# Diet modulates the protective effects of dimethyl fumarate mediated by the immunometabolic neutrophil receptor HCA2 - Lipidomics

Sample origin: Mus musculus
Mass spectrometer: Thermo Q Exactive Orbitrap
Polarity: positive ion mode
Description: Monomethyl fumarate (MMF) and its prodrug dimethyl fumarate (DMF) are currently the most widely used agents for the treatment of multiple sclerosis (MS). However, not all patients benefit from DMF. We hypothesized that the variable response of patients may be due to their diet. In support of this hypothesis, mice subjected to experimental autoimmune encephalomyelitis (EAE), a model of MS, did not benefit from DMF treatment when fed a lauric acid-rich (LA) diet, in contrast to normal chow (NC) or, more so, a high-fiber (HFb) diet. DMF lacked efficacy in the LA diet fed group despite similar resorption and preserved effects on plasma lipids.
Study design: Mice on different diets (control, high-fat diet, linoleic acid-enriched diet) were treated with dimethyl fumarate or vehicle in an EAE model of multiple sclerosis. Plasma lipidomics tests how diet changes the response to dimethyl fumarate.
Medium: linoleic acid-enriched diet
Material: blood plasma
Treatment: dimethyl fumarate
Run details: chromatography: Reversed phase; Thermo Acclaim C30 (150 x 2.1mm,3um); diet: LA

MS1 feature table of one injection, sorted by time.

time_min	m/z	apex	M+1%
11.72	2068.020	1.7e6	-
11.72	2431.790	1.7e6	-
11.72	2424.782	1.6e6	-
11.72	1661.715	1.4e6	-
11.72	2029.000	1.4e6	-
11.72	2021.999	1.4e6	-
11.72	1638.698	1.3e6	134
11.79	2470.815	6.7e6	78
11.79	1646.707	5.6e6	113
11.79	1637.233	3.2e6	-
11.79	2451.795	2.4e6	-
11.79	2045.498	2.3e6	122
11.79	2040.003	2.1e6	130
11.79	2059.508	2.1e6	-
11.79	2034.012	1.9e6	91
11.79	2037.000	1.6e6	-
11.79	2007.994	1.2e6	-
11.79	1234.402	1.1e6	-
11.85	796.584	5.4e6	-
11.85	1252.403	4.5e6	139
11.85	797.656	4.1e6	-
11.85	1608.199	3.6e6	92
11.85	2020.499	2.3e6	-
11.85	1627.704	2.1e6	101
11.85	1630.210	1.7e6	66
11.85	1705.202	1.5e6	-
11.85	1622.701	1.4e6	-
11.85	1612.689	1.3e6	-
11.85	1693.702	1.2e6	-
11.85	1738.197	1.1e6	-
11.91	1532.201	8.4e6	88
11.91	1240.402	5.7e6	146
11.91	1274.899	2.4e6	53
11.91	1584.226	2.2e6	-
11.91	1633.702	2.1e6	202
11.91	1602.219	2.0e6	65
11.91	1692.199	1.8e6	87
11.91	1600.696	1.7e6	87
11.91	1194.390	1.6e6	110
11.91	1620.692	1.4e6	-
11.91	1221.398	1.4e6	98
11.91	2007.499	1.3e6	-
11.91	927.588	9.0e5	-
11.97	1558.216	1.2e7	104
11.97	1621.195	7.5e6	-
11.97	742.573	7.4e6	48
11.97	1554.183	3.5e6	86
11.97	1227.897	2.9e6	100
11.97	1613.698	2.2e6	129
11.97	835.099	2.0e6	-
11.97	2006.992	1.6e6	-
11.97	1668.196	1.6e6	-
11.97	1680.703	1.6e6	99
11.97	1688.182	1.4e6	126
11.97	1702.195	9.9e5	-
11.97	1691.187	9.4e5	-
11.97	1466.190	9.4e5	-
11.97	1195.894	9.2e5	-
11.97	1269.883	8.3e5	-
11.97	1676.176	7.5e5	-
12.01	1580.196	6.5e6	102
12.01	1714.194	3.3e6	111
12.01	1207.398	2.8e6	133
12.01	1287.399	1.3e6	-
12.01	1261.892	1.1e6	113
12.01	1782.176	8.4e5	-
12.01	1214.389	8.4e5	114
12.01	1665.188	6.9e5	-
12.06	850.571	4.2e6	50
12.06	1274.397	2.1e6	88
12.06	835.667	2.0e6	-
12.06	919.576	1.6e6	60
12.06	771.640	1.4e6	-
12.06	1468.890	1.2e6	59
12.06	892.558	9.1e5	89
12.06	834.532	6.7e5	-
12.11	846.598	4.9e6	49
12.11	1375.076	2.9e6	80
12.11	876.569	2.4e6	51
12.11	970.574	2.0e6	54
12.11	861.684	2.0e6	46
12.11	916.602	1.2e6	48
12.11	1038.561	8.7e5	-
12.11	827.668	8.5e5	-
12.11	709.515	5.4e5	-
12.16	833.586	1.6e6	-
12.16	1309.063	1.2e6	90
12.16	523.473	1.1e6	-
12.16	1725.189	8.4e5	84
12.16	1703.203	7.7e5	-
12.16	838.531	5.5e5	-
12.16	856.581	4.9e5	-
12.16	1106.550	4.7e5	-
12.22	794.571	1.1e7	48
12.22	770.570	7.4e6	55
12.22	549.488	5.6e6	38
12.22	908.623	5.5e6	54
12.22	563.465	5.1e6	32
12.22	1401.092	3.7e6	90
12.22	913.578	3.4e6	57
12.22	653.551	2.4e6	-
12.22	1335.081	2.1e6	68
12.22	639.497	1.5e6	-
12.22	630.555	1.3e6	-
12.22	780.552	1.1e6	56
12.22	807.573	1.0e6	-
12.22	816.588	8.1e5	-
12.22	784.623	6.6e5	-
12.28	778.576	1.4e7	46
12.28	665.513	7.0e6	-
12.28	844.619	4.4e6	-
12.28	958.690	4.2e6	62
12.28	702.545	4.1e6	49
12.28	637.556	3.1e6	-
12.28	660.558	2.9e6	44
12.28	643.530	1.3e6	-
12.28	848.610	1.0e6	-
12.34	615.496	4.5e6	43
12.34	811.669	4.4e6	-
12.34	865.649	3.4e6	33
12.34	928.602	3.0e6	-
12.34	890.587	2.7e6	82
12.34	728.561	1.6e6	45
12.34	833.650	1.5e6	-
12.34	1477.121	1.3e6	96
12.39	1672.223	7.4e6	93
12.39	1427.105	4.8e6	89
12.39	1630.213	4.6e6	100
12.39	1634.213	4.6e6	126
12.39	575.504	3.8e6	47
12.39	610.541	2.7e6	-
12.39	850.630	2.4e6	-
12.39	1253.913	2.3e6	102
12.39	984.707	2.2e6	73
12.39	1234.408	2.2e6	92
12.39	605.551	2.2e6	38
12.39	1639.248	2.0e6	-
12.39	1590.184	2.0e6	104
12.39	1659.716	1.5e6	-
12.39	1660.226	1.4e6	-
12.39	1232.405	1.1e6	180
12.39	1698.227	1.0e6	-
12.39	1233.915	9.1e5	-
12.39	1770.295	8.6e5	170
12.39	1247.412	6.3e5	-
12.39	1515.158	5.8e5	-
12.45	1608.232	1.1e7	109
12.45	1564.167	7.0e6	112
12.45	812.681	6.6e6	-
12.45	812.515	5.1e6	53
12.45	812.493	3.1e6	-
12.45	611.542	2.4e6	29
12.45	1796.314	1.9e6	-
12.45	835.097	1.9e6	-
12.45	817.630	1.6e6	-
12.45	1587.149	1.5e6	-
12.45	1651.696	1.3e6	-
12.45	888.649	1.2e6	64
12.45	1617.183	1.0e6	-
12.45	1540.167	6.8e5	95
12.45	1263.900	5.9e5	-
12.51	1240.403	5.8e6	150
12.51	2294.512	4.0e6	209
12.51	1646.710	3.3e6	76
12.51	813.722	2.5e6	-
12.51	1464.894	2.2e6	87
12.51	1635.716	2.1e6	181
12.51	871.666	2.0e6	66
12.51	1575.546	1.7e6	223
12.51	1638.713	1.3e6	-
12.51	870.666	1.2e6	-
12.51	1577.554	1.2e6	-
12.51	775.522	1.1e6	42
12.51	663.454	7.7e5	-
12.57	605.475	1.3e7	38
12.57	1619.245	6.6e6	-
12.57	848.650	5.3e6	56
12.57	1228.410	2.3e6	98
12.57	383.315	2.2e6	-
12.57	1417.084	2.2e6	110
12.57	1633.227	1.7e6	-
12.57	1714.195	1.6e6	-
12.57	1274.897	1.5e6	-
12.57	834.515	1.1e6	-
12.64	862.630	1.0e7	60
12.64	1596.179	4.1e6	-
12.64	852.574	1.6e6	-
12.64	1641.202	8.9e5	-
12.70	1622.204	1.3e7	114
12.70	1572.187	1.0e7	-
12.70	1574.201	9.1e6	83
12.70	1478.871	7.7e6	101
12.70	716.597	1.6e6	-
12.70	804.629	1.5e6	-
12.70	1624.721	1.0e6	-
12.74	1573.266	6.3e6	-
12.74	1547.250	5.9e6	96
12.74	1611.716	4.6e6	58
12.74	1560.230	3.9e6	113
12.74	1584.221	3.2e6	104
